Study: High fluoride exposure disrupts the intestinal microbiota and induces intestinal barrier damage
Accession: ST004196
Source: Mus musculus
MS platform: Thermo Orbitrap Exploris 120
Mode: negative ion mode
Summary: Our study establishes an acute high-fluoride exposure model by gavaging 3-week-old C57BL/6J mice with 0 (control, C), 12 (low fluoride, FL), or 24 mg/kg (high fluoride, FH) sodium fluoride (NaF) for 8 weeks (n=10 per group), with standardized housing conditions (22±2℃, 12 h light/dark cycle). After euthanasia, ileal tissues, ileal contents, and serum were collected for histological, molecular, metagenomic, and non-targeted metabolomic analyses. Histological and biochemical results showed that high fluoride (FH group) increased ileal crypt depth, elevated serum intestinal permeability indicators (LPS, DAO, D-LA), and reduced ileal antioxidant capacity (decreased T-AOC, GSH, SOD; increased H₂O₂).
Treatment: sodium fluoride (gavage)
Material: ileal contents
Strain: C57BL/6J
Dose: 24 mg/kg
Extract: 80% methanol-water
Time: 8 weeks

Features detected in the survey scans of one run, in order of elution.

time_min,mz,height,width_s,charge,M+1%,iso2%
0.69,335.092,7.8e5,1,-,-,-
0.69,581.148,7.6e5,3,-,-,-
0.69,332.109,7.5e5,2,-,-,-
0.69,185.093,7.4e5,1,-,-,-
0.69,713.190,6.4e5,2,-,-,-
0.69,603.177,6.4e5,3,-,-,-
0.69,259.059,6.0e5,2,-,-,-
0.69,199.037,5.7e5,2,-,-,-
0.69,318.093,5.7e5,2,-,-,-
0.69,215.015,5.5e5,4,-,-,-
0.69,389.129,5.0e5,2,-,-,-
0.69,307.114,5.0e5,2,-,-,-
0.69,221.030,4.9e5,3,-,-,-
0.69,319.114,4.9e5,3,-,-,-
0.69,300.083,4.2e5,2,-,-,-
0.70,207.051,3.6e6,7,-,-,-
0.70,193.071,3.0e6,1,-,-,-
0.70,173.056,2.4e6,1,-,-,-
0.70,233.077,2.4e6,2,-,-,-
0.70,245.114,2.3e6,1,-,-,-
0.70,239.044,2.1e6,1,-,-,-
0.70,250.039,2.1e6,2,-,-,-
0.70,217.119,1.8e6,1,-,-,-
0.70,326.108,1.6e6,2,-,-,-
0.70,204.087,1.6e6,2,-,-,-
0.70,321.082,1.3e6,1,-,-,-
0.70,281.054,1.3e6,1,-,-,-
0.70,337.077,1.1e6,1,-,-,-
0.70,244.130,1.0e6,1,-,-,-
0.70,205.035,1.0e6,2,-,-,-
0.70,187.108,9.3e5,1,-,-,-
0.70,295.103,8.8e5,2,-,-,-
0.70,261.072,7.6e5,2,-,-,-
0.70,192.033,7.5e5,2,-,-,-
0.70,311.098,7.3e5,2,-,-,-
0.70,218.066,7.3e5,3,-,-,-
0.70,319.061,7.2e5,3,-,-,-
0.70,368.076,7.2e5,1,-,-,-
0.70,229.083,7.0e5,2,-,-,-
0.70,367.997,6.9e5,1,-,-,-
0.70,272.088,6.8e5,2,-,-,-
0.70,272.054,6.7e5,1,-,-,-
0.70,228.099,6.6e5,1,-,-,-
0.70,242.078,6.6e5,3,-,-,-
0.70,220.082,6.5e5,1,-,-,-
0.70,303.084,6.2e5,1,-,-,-
0.70,144.030,6.0e5,2,-,-,-
0.70,441.091,6.0e5,1,-,-,-
0.70,115.003,5.9e5,1,-,-,-
0.70,172.061,5.7e5,2,-,-,-
0.70,183.006,5.7e5,3,-,-,-
0.70,196.028,5.6e5,4,-,-,-
0.70,284.124,5.6e5,1,-,-,-
0.70,325.113,5.4e5,1,-,-,-
0.70,228.062,5.4e5,1,-,-,-
0.70,419.141,5.3e5,1,-,-,-
0.70,419.095,5.3e5,1,-,-,-
0.70,266.062,5.1e5,1,-,-,-
0.70,318.130,5.0e5,1,-,-,-
0.70,406.101,4.8e5,2,-,-,-
0.70,242.114,4.7e5,2,-,-,-
0.70,671.183,4.5e5,3,-,-,-
0.70,330.130,4.5e5,1,-,-,-
0.70,343.124,4.5e5,2,-,-,-
0.70,297.021,4.4e5,3,-,-,-
0.70,328.081,4.4e5,2,-,-,-
0.70,204.051,4.3e5,2,-,-,-
0.70,221.066,4.3e5,3,-,-,-
0.70,279.038,3.6e6,2,1,9,36
0.70,206.049,3.2e6,2,-,-,-
0.70,290.088,2.6e6,2,-,-,-
0.70,302.065,1.7e6,2,-,-,-
0.70,151.026,1.6e6,2,-,-,-
0.70,251.077,1.3e6,4,-,-,-
0.70,266.089,1.3e6,2,-,-,-
0.70,191.019,1.1e6,4,-,-,-
0.70,187.072,1.1e6,1,-,-,-
0.70,188.056,7.2e5,2,-,-,-
0.70,116.071,7.2e5,2,-,-,-
0.70,302.135,6.7e5,3,-,-,-
0.70,163.061,6.6e5,1,-,-,-
0.70,185.056,6.3e5,3,-,-,-
0.70,116.035,5.7e5,3,-,-,-
0.70,231.062,5.7e5,2,-,-,-
0.70,256.093,5.4e5,1,-,-,-
0.70,190.072,5.3e5,2,-,-,-
0.70,278.124,5.3e5,2,-,-,-
0.70,326.064,5.1e5,2,-,-,-
0.70,314.100,4.4e5,2,-,-,-
0.70,292.035,4.3e5,2,-,-,-
0.71,207.836,1.6e6,7,-,-,-
0.71,205.839,1.5e6,8,-,-,-
0.71,339.166,5.8e5,2,-,-,-
0.72,209.833,6.2e5,6,-,-,-
0.72,138.921,5.7e5,3,-,-,-
0.72,209.080,4.7e5,6,-,-,-
0.72,221.951,2.7e6,5,-,-,-
0.72,259.924,4.6e5,3,-,-,-
0.72,94.925,2.5e6,5,-,-,-
0.72,435.043,1.7e6,5,-,-,-
0.72,96.922,5.4e5,4,-,-,-
0.73,759.148,1.9e6,5,1,29,80
0.73,257.927,9.7e5,5,-,-,-
0.73,279.909,5.9e5,4,-,-,-
0.73,148.949,4.7e5,7,-,-,-
0.73,363.026,4.5e5,2,-,-,-
0.73,284.018,4.2e5,1,-,-,-
0.73,437.040,1.1e6,5,-,-,-
0.73,238.025,1.1e6,2,-,-,-
0.73,180.066,1.1e6,4,-,-,-
0.73,360.129,4.5e5,5,-,-,-
0.74,204.004,9.5e5,7,-,-,-
0.74,449.059,4.5e5,6,-,-,-
0.74,418.119,4.2e5,4,-,-,-
0.75,263.043,2.3e6,4,-,-,-
0.75,265.040,6.9e5,6,-,-,-
0.75,154.062,5.6e5,10,-,-,-
0.75,242.051,2.4e6,9,-,-,-
0.75,187.861,1.2e6,3,-,-,-
0.75,119.947,5.5e5,5,-,-,-
0.76,404.103,1.3e6,6,-,-,-
0.76,339.897,8.2e5,4,-,-,-
0.76,208.985,5.5e5,5,-,-,-
0.76,341.894,9.2e5,3,-,-,-
0.76,189.858,7.9e5,4,-,-,-
0.76,445.072,5.5e5,7,-,-,-
0.76,728.209,4.9e5,6,1,44,-
0.77,128.035,2.2e6,5,-,-,-
0.77,303.920,6.2e5,9,-,-,-
0.77,273.072,4.9e5,9,-,-,-
0.77,102.957,1.4e6,10,-,-,-
0.77,566.156,1.0e6,10,-,-,-
0.77,769.177,7.4e5,7,-,-,-
0.77,173.104,5.7e5,13,-,-,-
0.77,246.977,5.0e5,8,-,-,-
0.77,104.954,4.7e5,9,-,-,-
0.79,607.125,1.1e6,8,1,24,-
0.79,461.150,1.0e6,12,-,-,-
0.79,203.020,4.2e5,8,-,-,-
0.80,329.011,2.6e6,12,-,-,-
0.80,191.994,6.3e5,8,-,-,-
0.80,755.245,6.2e5,4,-,-,-
0.80,455.101,5.1e5,8,-,-,-
0.80,271.103,6.9e5,3,-,-,-
0.80,146.983,6.4e5,4,-,-,-
0.80,284.098,5.3e5,8,-,-,-
0.80,593.192,1.3e6,4,1,23,-
0.80,431.140,1.3e6,3,1,18,-
0.80,298.113,7.9e5,6,-,-,-
0.80,325.124,7.7e5,8,-,-,-
0.80,236.021,4.9e5,3,-,-,-
0.81,779.206,6.7e5,8,-,-,-
0.81,157.011,6.5e5,3,-,-,-
0.81,160.061,5.0e5,5,-,-,-
0.81,75.009,1.9e6,10,-,-,-
0.83,665.212,1.1e6,9,-,-,-
0.83,617.154,1.0e6,11,1,25,-
0.83,227.066,4.3e5,12,-,-,-
0.83,503.160,8.8e5,13,1,25,-
0.84,399.045,2.0e6,11,-,-,-
0.85,112.985,2.0e6,11,-,-,-
0.85,287.985,6.9e5,9,-,-,-
0.86,87.009,3.4e6,17,-,-,-
0.86,75.009,2.0e6,2,-,-,-
0.87,197.807,2.1e6,5,-,-,-
0.87,199.805,9.6e5,5,-,-,-
0.88,75.009,2.0e6,2,-,-,-
0.88,195.810,1.5e6,5,-,-,-
0.88,540.053,4.8e5,6,-,-,-
0.89,241.002,6.1e5,7,-,-,-
0.91,190.928,9.8e5,6,-,-,-
0.92,445.119,4.4e5,4,1,19,-
0.92,254.981,3.3e6,4,1,8,5
0.92,607.171,1.5e6,2,1,21,7
0.92,235.926,7.3e5,6,-,-,-
0.92,283.066,5.1e5,5,-,-,-
0.92,146.938,4.6e5,6,-,-,-
0.93,126.953,1.3e6,4,-,-,-
0.93,601.128,1.0e6,2,1,25,8
0.93,203.067,2.6e6,2,1,8,-
0.93,150.042,9.7e5,1,-,-,-
0.93,519.156,9.4e5,2,1,25,-
0.94,262.001,1.4e6,2,-,-,-
0.94,281.985,4.4e5,2,-,-,-
0.94,605.192,9.6e5,2,1,27,-
0.94,236.077,8.5e5,2,-,-,-
0.95,271.006,3.6e6,2,1,6,10
0.95,217.082,2.1e6,3,1,10,-
0.95,271.990,1.8e6,2,-,-,-
0.95,593.192,1.8e6,2,1,21,-
0.95,755.245,1.7e6,2,1,37,-
0.95,873.271,1.5e6,2,1,36,17
0.95,337.078,1.3e6,2,1,27,-
0.95,431.140,9.1e5,2,-,-,-
0.95,400.048,8.9e5,2,-,-,-
0.95,295.059,8.3e5,1,-,-,-
0.95,301.997,8.0e5,2,-,-,-
0.95,201.038,7.2e5,2,-,-,-
0.95,347.073,6.1e5,1,-,-,-
0.95,591.176,5.8e5,2,-,-,-
0.95,603.176,5.6e5,2,-,-,-
0.95,619.172,5.3e5,2,-,-,-
0.95,863.240,4.7e5,2,-,-,-
0.95,419.142,4.3e5,1,-,-,-
0.95,111.020,3.6e6,2,-,-,-
0.95,289.067,3.4e6,2,1,11,-
0.95,135.031,3.1e6,2,-,-,-
0.95,251.077,3.0e6,2,1,10,-
0.95,173.009,2.6e6,2,-,-,-
0.95,231.098,2.0e6,2,-,-,-
0.95,245.114,1.9e6,2,1,17,-
0.95,231.062,1.7e6,2,-,-,-
0.95,261.072,1.7e6,2,-,-,-
0.95,145.014,1.6e6,2,-,-,-
0.95,247.093,1.4e6,2,-,-,-
0.95,218.066,1.4e6,2,-,-,-
0.95,335.049,1.3e6,1,-,-,-
0.95,174.040,1.3e6,2,-,-,-
0.95,180.033,1.2e6,2,-,-,-
0.95,217.119,1.2e6,4,-,-,-
0.95,187.072,1.2e6,2,-,-,-
0.95,322.046,1.2e6,2,-,-,-
0.95,312.054,1.1e6,2,1,27,-
0.95,216.051,1.0e6,2,-,-,-
0.95,299.037,1.0e6,1,-,-,-
0.95,278.124,9.9e5,1,-,-,-
0.95,444.136,9.7e5,1,1,18,-
0.95,187.108,9.5e5,2,-,-,-
0.95,427.108,9.4e5,2,-,-,-
0.95,249.007,9.2e5,2,-,-,-
0.95,332.109,9.2e5,2,-,-,-
0.95,187.041,9.1e5,1,-,-,-
0.95,242.078,8.5e5,3,-,-,-
0.95,256.093,8.2e5,2,-,-,-
0.95,234.007,8.1e5,2,-,-,-
0.95,209.012,7.7e5,2,-,-,-
0.95,244.130,7.6e5,2,-,-,-
0.95,116.035,7.5e5,3,-,-,-
0.95,322.114,7.2e5,2,-,-,-
0.95,158.046,7.2e5,1,-,-,-
0.95,177.076,7.2e5,2,-,-,-
0.95,190.072,7.1e5,2,-,-,-
0.95,237.061,7.1e5,2,-,-,-
0.95,299.001,6.9e5,1,-,-,-
0.95,272.088,6.6e5,2,-,-,-
0.95,221.012,6.6e5,2,-,-,-
0.95,329.109,6.5e5,2,-,-,-
0.95,311.098,6.4e5,2,-,-,-
0.95,163.061,6.4e5,2,-,-,-
0.95,316.114,6.2e5,2,-,-,-
0.95,232.046,6.1e5,1,-,-,-
0.95,259.057,6.0e5,2,-,-,-
0.95,216.099,6.0e5,2,-,-,-
0.95,346.125,5.9e5,2,-,-,-
0.95,353.072,5.9e5,1,-,-,-
0.95,137.035,5.9e5,2,-,-,-
0.95,723.219,5.9e5,2,-,-,-
0.95,236.059,5.8e5,1,-,-,-
0.95,325.113,5.7e5,1,-,-,-
0.95,357.085,5.7e5,1,-,-,-
0.95,253.038,5.6e5,2,-,-,-
0.95,197.990,5.5e5,2,-,-,-
0.95,219.051,5.3e5,2,-,-,-
0.95,228.098,5.2e5,1,-,-,-
0.95,173.056,5.2e5,3,-,-,-
0.95,185.056,5.2e5,2,-,-,-
0.95,288.083,5.1e5,3,-,-,-
0.95,956.307,5.1e5,2,-,-,-
0.95,343.124,5.1e5,3,-,-,-
0.95,265.056,5.0e5,2,-,-,-
0.95,271.057,5.0e5,2,-,-,-
0.95,176.056,4.9e5,1,-,-,-
0.95,430.157,4.9e5,2,-,-,-
0.95,515.124,4.9e5,2,-,-,-
0.95,147.030,4.8e5,2,-,-,-
0.95,239.022,4.7e5,2,-,-,-
0.95,433.058,4.6e5,1,-,-,-
0.95,318.130,4.5e5,2,-,-,-
0.95,237.054,4.4e5,1,-,-,-
0.95,303.083,4.4e5,2,-,-,-
0.95,368.021,4.2e5,2,-,-,-
0.95,301.103,4.2e5,2,-,-,-
0.95,344.109,4.2e5,1,-,-,-
0.95,318.093,4.2e5,2,-,-,-
0.95,333.093,3.6e6,2,1,11,5
0.95,275.088,2.9e6,2,1,13,-
0.95,203.019,2.3e6,2,-,-,-
0.95,204.087,2.2e6,2,-,-,-
0.95,195.033,2.1e6,2,-,-,-
0.95,279.039,2.1e6,2,-,-,-
0.95,372.104,2.1e6,1,1,16,-
0.95,794.256,2.0e6,2,1,37,-
0.95,186.040,1.8e6,2,-,-,-
0.95,229.082,1.4e6,2,-,-,-
0.95,148.043,1.2e6,2,-,-,-
0.95,632.203,1.1e6,2,1,21,-
0.95,280.068,9.4e5,1,-,-,-
0.95,354.042,8.4e5,8,-,-,-
0.95,209.056,8.2e5,2,-,-,-
0.95,122.024,8.0e5,2,-,-,-
0.95,330.130,7.1e5,2,-,-,-
0.95,350.108,6.9e5,2,-,-,-
0.95,281.035,6.5e5,2,-,-,-
0.95,204.051,6.2e5,2,-,-,-
0.95,247.002,5.9e5,1,-,-,-
0.95,202.072,5.5e5,2,-,-,-
0.95,200.056,5.4e5,2,-,-,-
0.95,357.140,5.0e5,2,-,-,-
0.95,264.073,4.9e5,1,-,-,-
0.95,172.061,4.5e5,3,-,-,-
0.95,302.135,4.3e5,3,-,-,-
0.96,308.098,3.6e6,3,1,13,7
0.96,257.077,8.8e5,2,-,-,-
0.96,470.150,6.0e5,3,-,-,-
0.96,321.075,5.8e5,3,-,-,-
0.96,240.049,5.3e5,2,-,-,-
0.96,231.967,4.8e5,2,-,-,-
0.96,404.130,5.6e5,2,-,-,-
0.96,188.949,4.7e5,3,-,-,-
0.96,260.077,4.4e5,3,-,-,-
0.96,232.975,4.3e5,2,-,-,-
0.97,159.029,5.9e5,4,-,-,-
0.97,340.124,6.5e5,2,-,-,-
0.98,266.089,2.5e6,3,1,10,-
0.98,217.035,8.8e5,6,1,27,-
0.98,301.049,5.8e5,5,1,17,-
0.99,188.056,3.7e6,3,1,7,-
0.99,245.077,1.7e6,3,1,9,-
0.99,248.053,1.2e6,4,1,13,17
0.99,371.156,5.4e5,5,-,-,-
0.99,286.104,5.2e5,3,-,-,-
0.99,234.061,4.8e5,4,-,-,-
0.99,360.129,3.2e6,3,-,-,-
0.99,451.035,1.9e6,3,1,20,33
0.99,542.213,8.5e5,2,1,27,-
0.99,684.234,6.2e5,3,1,29,-
0.99,323.098,5.4e5,3,-,-,-
0.99,216.043,5.2e5,2,-,-,-
0.99,506.062,4.5e5,3,-,-,-
0.99,522.182,4.5e5,3,1,32,-
1.00,776.198,7.0e5,2,1,46,-
1.00,399.095,6.5e5,2,1,21,-
1.00,163.040,5.9e5,3,-,-,-
1.00,238.025,5.3e5,3,-,-,-
1.00,641.130,4.4e5,2,1,32,-
1.00,461.064,2.6e6,3,1,23,6
1.01,231.134,1.3e6,2,1,9,-
1.01,375.151,1.0e6,2,1,19,-
1.01,373.135,8.0e5,3,1,16,-
1.01,295.103,3.3e6,3,1,11,-
1.01,303.083,4.9e5,5,-,-,-
1.02,325.996,1.6e6,4,-,-,-
1.02,203.103,1.4e6,2,1,8,-
1.02,325.113,7.3e5,3,-,-,-
1.02,428.043,2.8e6,6,1,15,9
1.02,257.077,1.6e6,3,1,10,-
1.02,189.040,1.2e6,4,1,7,-
1.02,258.145,8.8e5,4,1,17,-
1.03,282.084,1.5e6,3,1,11,-
1.03,190.928,1.1e6,3,-,-,-
1.03,541.159,4.9e5,5,-,-,-
1.04,75.009,1.8e6,11,-,-,-
1.04,309.109,7.6e5,3,-,-,-
1.04,235.926,5.7e5,5,-,-,-
1.04,264.018,4.9e5,6,1,21,-
1.04,267.073,2.3e6,3,1,12,-
1.05,408.140,9.4e5,2,1,22,-
1.05,376.135,8.5e5,3,1,16,-
1.05,325.034,8.3e5,2,-,-,-
1.05,357.141,4.5e5,3,-,-,-
1.05,317.098,1.8e6,3,1,13,-
1.05,302.099,1.3e6,3,1,14,-
1.05,274.140,1.2e6,3,-,-,-
1.05,411.085,1.1e6,2,1,22,-
1.05,331.078,7.2e5,2,-,-,-
1.05,260.023,7.1e5,4,-,-,-
1.05,261.109,7.1e5,4,-,-,-
1.05,413.130,5.9e5,2,-,-,-
1.05,158.942,5.5e5,4,-,-,-
1.06,187.108,1.9e6,2,1,8,-
1.06,255.995,8.2e5,5,-,-,-
1.06,356.109,8.2e5,2,-,-,-
1.06,332.146,6.5e5,3,-,-,-
1.06,402.115,5.5e5,2,-,-,-
1.06,300.119,4.6e5,3,-,-,-
1.06,415.182,4.3e5,2,-,-,-
1.06,345.093,3.1e6,2,1,14,-
1.06,297.021,2.5e6,8,1,11,9
1.06,393.096,1.5e6,3,1,17,-
1.06,414.114,1.3e6,2,1,17,-
1.06,231.135,1.2e6,2,1,9,-
1.06,218.067,1.1e6,3,1,9,-
1.06,115.003,1.0e6,3,-,-,-
1.06,230.067,9.6e5,7,-,-,-
1.06,204.087,9.3e5,3,-,-,-
1.06,401.167,8.6e5,2,-,-,-
1.06,248.023,7.3e5,7,-,-,-
1.06,223.028,5.5e5,3,-,-,-
1.06,459.171,4.9e5,2,-,-,-
1.07,335.091,2.3e6,2,1,15,-
